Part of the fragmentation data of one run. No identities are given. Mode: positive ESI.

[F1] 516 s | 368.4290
(147.1204, 10)
(163.0737, 7)
(206.1158, 6)
(226.1119, 7)
(266.0899, 8)
(273.8739, 10)
(338.1741, 7)
(353.1637, 14)
(368.4240, 100)

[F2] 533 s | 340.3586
(123.1194, 6)
(191.1782, 10)
(240.2310, 6)
(251.2377, 8)
(282.2793, 6)
(303.3064, 20)
(321.3142, 16)
(322.3173, 12)
(338.3416, 42)
(340.3593, 100)

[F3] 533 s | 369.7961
(108.9872, 92)
(227.1808, 77)
(260.2502, 77)
(267.0023, 91)
(272.0863, 75)
(319.3236, 75)
(350.3475, 81)
(367.2157, 77)
(367.3325, 100)
(367.3754, 83)

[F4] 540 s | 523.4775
(109.1035, 13)
(207.2022, 11)
(223.9965, 14)
(226.2285, 11)
(250.1411, 14)
(277.9240, 11)
(303.2815, 11)
(518.1712, 13)
(521.4701, 13)
(523.4753, 100)

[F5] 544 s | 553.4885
(256.2328, 13)
(289.0408, 13)
(296.3288, 20)
(298.3542, 20)
(299.3665, 14)
(447.1175, 14)
(519.9973, 13)
(550.6310, 100)
(551.3736, 13)
(551.6379, 54)

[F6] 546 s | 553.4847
(123.1149, 15)
(183.1058, 14)
(219.2145, 14)
(226.1777, 16)
(299.2611, 17)
(313.2470, 18)
(550.6299, 100)
(551.5024, 34)
(551.6343, 78)
(551.8454, 13)

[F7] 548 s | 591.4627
(250.1756, 5)
(293.2035, 6)
(294.2115, 4)
(295.2309, 6)
(299.2564, 8)
(349.2332, 8)
(554.4929, 7)
(573.3127, 5)
(589.4426, 10)
(591.4636, 100)

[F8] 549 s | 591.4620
(160.1308, 3)
(293.2149, 12)
(294.2121, 5)
(300.2620, 3)
(349.2402, 4)
(536.4590, 3)
(584.6400, 4)
(589.4330, 8)
(589.4740, 4)
(591.4622, 100)

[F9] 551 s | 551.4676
(125.1023, 28)
(129.9920, 31)
(177.1138, 29)
(271.2186, 50)
(281.2561, 30)
(298.3399, 44)
(299.3548, 28)
(422.9563, 29)
(505.5187, 28)
(551.4709, 100)

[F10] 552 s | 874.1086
(286.9987, 19)
(330.7289, 19)
(635.4763, 22)
(838.0660, 20)
(870.0905, 20)
(871.1234, 29)
(871.6508, 30)
(871.7632, 20)
(871.8161, 22)
(874.1148, 100)

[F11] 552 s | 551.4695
(217.1967, 10)
(225.2215, 11)
(271.2287, 10)
(271.2504, 12)
(298.3518, 17)
(299.3485, 12)
(363.9605, 10)
(385.1203, 10)
(548.4969, 10)
(551.4695, 100)

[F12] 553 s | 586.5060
(167.1369, 17)
(293.2124, 36)
(299.2610, 83)
(300.2628, 25)
(327.2567, 21)
(328.2572, 26)
(439.3087, 17)
(551.4674, 100)
(553.4780, 25)
(584.4573, 18)

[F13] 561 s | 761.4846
(162.1024, 12)
(195.0081, 16)
(222.0036, 10)
(287.2009, 15)
(501.2528, 10)
(509.4614, 10)
(519.2549, 15)
(520.2441, 9)
(649.5615, 10)
(761.4797, 100)

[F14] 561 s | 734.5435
(123.1171, 9)
(243.2346, 16)
(283.0233, 10)
(299.2592, 100)
(300.2576, 9)
(453.2912, 8)
(497.2795, 13)
(523.4796, 21)
(524.4630, 28)
(565.4870, 10)

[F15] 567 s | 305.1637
(114.0591, 12)
(147.0891, 12)
(176.1437, 14)
(231.1368, 12)
(246.1154, 11)
(259.1253, 11)
(275.1590, 12)
(289.1747, 14)
(290.1713, 10)
(305.1601, 100)

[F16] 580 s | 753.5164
(272.2011, 12)
(409.7715, 12)
(453.2784, 12)
(511.2982, 20)
(619.5002, 28)
(723.4263, 16)
(750.5517, 13)
(751.1558, 12)
(751.5037, 15)
(753.5159, 100)

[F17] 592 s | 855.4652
(124.9368, 11)
(160.1131, 14)
(223.1400, 12)
(259.1285, 13)
(268.9753, 12)
(286.9936, 100)
(288.9925, 15)
(367.9135, 12)
(599.4769, 12)
(855.4633, 27)

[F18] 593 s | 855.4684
(284.9773, 13)
(286.9930, 100)
(287.9916, 16)
(315.1888, 23)
(423.0463, 14)
(591.4625, 25)
(595.4999, 13)
(599.4645, 15)
(853.5963, 16)
(855.4705, 94)

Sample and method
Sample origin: Propionibacterium acnes
Instrument: maXis
Preparation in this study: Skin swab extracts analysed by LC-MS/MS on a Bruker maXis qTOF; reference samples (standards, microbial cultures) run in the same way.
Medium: LB
Title: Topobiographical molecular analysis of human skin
